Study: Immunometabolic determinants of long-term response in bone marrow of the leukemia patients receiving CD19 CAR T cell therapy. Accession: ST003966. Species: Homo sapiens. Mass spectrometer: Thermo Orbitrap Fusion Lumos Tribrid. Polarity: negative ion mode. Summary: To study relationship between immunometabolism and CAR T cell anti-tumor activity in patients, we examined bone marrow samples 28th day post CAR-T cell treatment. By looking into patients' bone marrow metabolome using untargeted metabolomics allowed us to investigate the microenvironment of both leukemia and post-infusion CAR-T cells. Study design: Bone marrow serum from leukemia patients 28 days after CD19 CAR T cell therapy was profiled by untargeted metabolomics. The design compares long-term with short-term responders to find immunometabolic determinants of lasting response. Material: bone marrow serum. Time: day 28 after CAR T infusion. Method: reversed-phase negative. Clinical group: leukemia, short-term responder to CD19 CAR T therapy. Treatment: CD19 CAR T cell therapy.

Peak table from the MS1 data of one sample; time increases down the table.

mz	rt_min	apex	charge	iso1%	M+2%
1137.7753	0.95	3.9e5	-	-	-
974.8274	0.95	3.6e5	-	-	-
1231.7711	0.95	3.0e5	-	-	-
1084.7957	0.95	2.8e5	-	-	-
849.8508	0.96	1.0e6	-	-	-
985.8256	0.96	7.0e5	-	-	-
883.8443	0.96	7.0e5	-	-	-
839.8184	0.96	4.9e5	-	-	-
850.3519	0.96	4.2e5	-	-	-
884.3460	0.96	2.7e5	-	-	-
314.9328	0.97	8.2e5	-	-	-
722.8629	0.97	6.9e5	-	-	-
1019.8198	0.97	6.9e5	-	-	-
910.8975	0.97	5.8e5	-	-	-
1069.7892	0.97	4.9e5	1	73	-
892.9608	0.97	4.9e5	-	-	-
518.8900	0.97	4.8e5	-	-	-
654.8724	0.97	4.6e5	-	-	-
246.9449	0.97	4.4e5	-	-	-
1002.8075	0.97	3.7e5	-	-	-
1040.1424	0.97	3.6e5	-	-	-
810.9579	0.97	3.6e5	-	-	-
1046.7912	0.98	1.1e6	1	76	-
688.9984	0.98	1.0e6	-	-	-
1167.2921	0.98	9.5e5	-	-	-
756.9856	0.98	8.5e5	-	-	-
1087.4720	0.98	8.1e5	-	-	-
824.9732	0.98	7.9e5	-	-	-
1216.7584	0.98	7.7e5	-	-	-
1310.7542	0.98	7.1e5	-	-	-
1087.8068	0.98	7.1e5	-	-	-
974.1614	0.98	6.8e5	-	-	-
979.4848	0.98	5.7e5	3	118	-
1201.2882	0.98	5.2e5	2	91	-
586.8789	0.98	5.2e5	-	-	-
1284.7462	0.98	4.7e5	-	-	-
1053.8098	0.98	4.3e5	-	-	-
1178.1218	0.98	4.1e5	-	-	-
103.2046	0.98	3.9e5	-	-	-
1099.3059	0.99	1.3e6	-	-	-
1005.3120	0.99	1.3e6	-	-	-
1133.2987	0.99	1.2e6	2	91	-
1234.7785	0.99	1.1e6	-	-	-
1107.2934	0.99	1.1e6	-	-	-
1242.7663	0.99	1.0e6	-	-	-
1024.8045	0.99	1.0e6	-	-	-
621.0110	0.99	8.8e5	-	-	-
1138.1225	0.99	8.1e5	-	-	-
1115.4600	0.99	7.9e5	-	-	-
1302.7641	0.99	7.1e5	-	-	-
553.0232	0.99	7.0e5	-	-	-
1175.2812	0.99	7.0e5	2	76	-
842.9100	0.99	6.9e5	-	-	-
877.3237	0.99	5.0e5	-	-	-
1209.2742	0.99	4.9e5	-	-	-
1160.7807	0.99	4.7e5	-	-	-
1115.7855	0.99	4.6e5	-	-	-
562.8982	0.99	4.3e5	-	-	-
742.9697	0.99	4.0e5	-	-	-
960.9481	0.99	4.0e5	-	-	-
157.0119	0.99	3.9e5	-	-	-
1025.1441	0.99	3.7e5	-	-	-
128.9595	0.99	2.8e5	-	-	-
620.8468	1.00	9.2e5	-	-	-
264.9343	1.00	9.0e5	-	-	-
552.8584	1.00	7.0e5	-	-	-
222.8681	1.03	9.1e5	-	-	-
173.1044	1.03	5.7e5	-	-	-
352.7834	1.04	1.3e6	-	-	-
350.7863	1.04	1.2e6	-	-	-
412.7393	1.04	1.1e6	-	-	-
131.0462	1.04	7.8e5	-	-	-
334.7923	1.04	6.3e5	-	-	-
354.7804	1.04	5.6e5	-	-	-
234.8690	1.05	1.1e6	-	-	-
181.9662	1.05	1.1e6	-	-	-
292.8278	1.05	9.5e5	-	-	-
294.8248	1.05	9.0e5	-	-	-
236.8661	1.05	7.9e5	-	-	-
274.8398	1.05	5.0e5	-	-	-
265.0208	1.05	3.6e5	-	-	-
624.7384	1.05	2.9e5	-	-	-
128.0354	1.06	1.1e6	-	-	-
283.9452	1.06	8.9e5	-	-	-
196.0748	1.06	7.9e5	-	-	-
227.9837	1.06	7.7e5	-	-	-
206.0016	1.06	7.5e5	-	-	-
168.0280	1.06	6.9e5	-	-	-
285.9423	1.06	6.0e5	-	-	-
127.8703	1.06	5.9e5	-	-	-
401.8598	1.06	5.2e5	-	-	-
341.9042	1.06	5.0e5	-	-	-
108.9020	1.06	4.9e5	-	-	-
343.9010	1.06	4.8e5	-	-	-
110.8991	1.06	4.1e5	-	-	-
459.8187	1.06	3.5e5	-	-	-
371.9478	1.06	3.1e5	-	-	-
266.0049	1.06	2.9e5	-	-	-
345.9456	1.06	2.9e5	-	-	-
403.8570	1.06	2.5e5	-	-	-
286.0605	1.06	2.4e5	-	-	-
346.7757	1.06	2.3e5	-	-	-
226.8166	1.06	2.3e5	-	-	-
461.8156	1.06	2.2e5	-	-	-
174.0886	1.07	1.3e6	-	-	-
131.0827	1.07	1.2e6	-	-	-
303.9214	1.07	1.2e6	-	-	-
181.8388	1.07	8.2e5	-	-	-
259.8083	1.07	6.4e5	-	-	-
341.8948	1.07	6.1e5	-	-	-
257.8114	1.07	5.9e5	-	-	-
232.0472	1.07	5.3e5	-	-	-
330.9504	1.07	4.4e5	-	-	-
332.9475	1.07	4.0e5	-	-	-
221.8347	1.07	3.4e5	-	-	-
287.9869	1.07	3.1e5	-	-	-
195.7999	1.07	2.8e5	-	-	-
272.9915	1.07	2.8e5	-	-	-
223.8317	1.07	2.2e5	-	-	-
261.8054	1.07	2.2e5	-	-	-
686.8872	1.07	1.9e5	-	-	-
274.9885	1.07	1.8e5	-	-	-
343.8917	1.07	1.8e5	-	-	-
339.8980	1.08	7.5e5	-	-	-
305.9184	1.08	7.3e5	-	-	-
294.0696	1.08	3.7e5	-	-	-
334.9921	1.08	2.9e5	-	-	-
334.9631	1.08	2.9e5	-	-	-
332.9662	1.08	2.6e5	-	-	-
305.9368	1.08	2.6e5	-	-	-
467.9458	1.08	2.6e5	-	-	-
392.9510	1.08	2.4e5	-	-	-
146.8669	1.08	2.3e5	-	-	-
144.8699	1.08	2.3e5	-	-	-
407.9900	1.08	1.9e5	-	-	-
223.0460	1.08	1.9e5	-	-	-
307.9341	1.08	1.8e5	-	-	-
350.0313	1.08	1.7e5	-	-	-
277.0331	1.09	1.1e6	-	-	-
195.0516	1.09	9.5e5	-	-	-
279.0488	1.09	8.4e5	-	-	-
219.8665	1.09	6.3e5	-	-	-
221.8637	1.09	6.2e5	-	-	-
197.8166	1.09	4.3e5	-	-	-
195.8221	1.09	4.1e5	-	-	-
195.8199	1.09	4.0e5	-	-	-
354.0729	1.09	2.8e5	-	-	-
223.8608	1.09	2.7e5	-	-	-
199.8159	1.09	2.5e5	-	-	-
197.8220	1.09	2.1e5	-	-	-
178.8585	1.09	2.1e5	-	-	-
199.8137	1.09	2.0e5	-	-	-
225.0618	1.09	1.9e5	-	-	-
394.9664	1.09	1.7e5	-	-	-
199.9691	1.09	1.6e5	-	-	-
136.9177	1.10	7.7e5	-	-	-
307.1152	1.10	5.6e5	-	-	-
165.0406	1.10	4.2e5	-	-	-
250.0935	1.10	2.1e5	-	-	-
412.7871	1.10	2.0e5	-	-	-
308.0523	1.10	1.8e5	-	-	-
253.0100	1.10	1.6e5	-	-	-
216.9287	1.11	1.2e6	-	-	-
332.8463	1.11	7.9e5	-	-	-
334.8433	1.11	5.5e5	-	-	-
392.8022	1.11	4.4e5	-	-	-
365.0737	1.11	4.0e5	-	-	-
336.8880	1.11	3.6e5	-	-	-
130.0624	1.11	3.4e5	-	-	-
368.0597	1.11	3.4e5	-	-	-
276.8844	1.11	3.1e5	-	-	-
394.8465	1.11	2.8e5	-	-	-
256.8769	1.11	2.7e5	-	-	-
138.9149	1.11	2.4e5	-	-	-
354.8282	1.11	2.3e5	-	-	-
414.7842	1.11	2.2e5	-	-	-
390.0419	1.11	2.0e5	-	-	-
216.8811	1.11	1.9e5	-	-	-
472.7427	1.11	1.9e5	-	-	-
170.9024	1.11	1.8e5	-	-	-
274.8874	1.12	8.8e5	-	-	-
198.9179	1.12	7.5e5	-	-	-
194.9472	1.12	7.1e5	-	-	-
176.9363	1.12	5.9e5	-	-	-
390.8050	1.12	4.3e5	-	-	-
314.9060	1.12	1.8e5	-	-	-
134.9435	1.12	7.2e5	-	-	-
192.9891	1.12	6.3e5	-	-	-
254.9892	1.12	2.1e5	-	-	-
194.9863	1.12	2.0e5	-	-	-
241.7583	1.13	8.0e5	-	-	-
243.7555	1.13	4.7e5	-	-	-
239.7609	1.13	3.9e5	-	-	-
450.7612	1.13	2.0e5	-	-	-
215.9051	1.13	1.7e5	-	-	-
196.8117	1.14	1.1e6	-	-	-
296.0870	1.14	9.6e5	1	9	-
125.8733	1.14	9.1e5	-	-	-
112.9858	1.14	8.5e5	-	-	-
203.7992	1.14	6.7e5	-	-	-
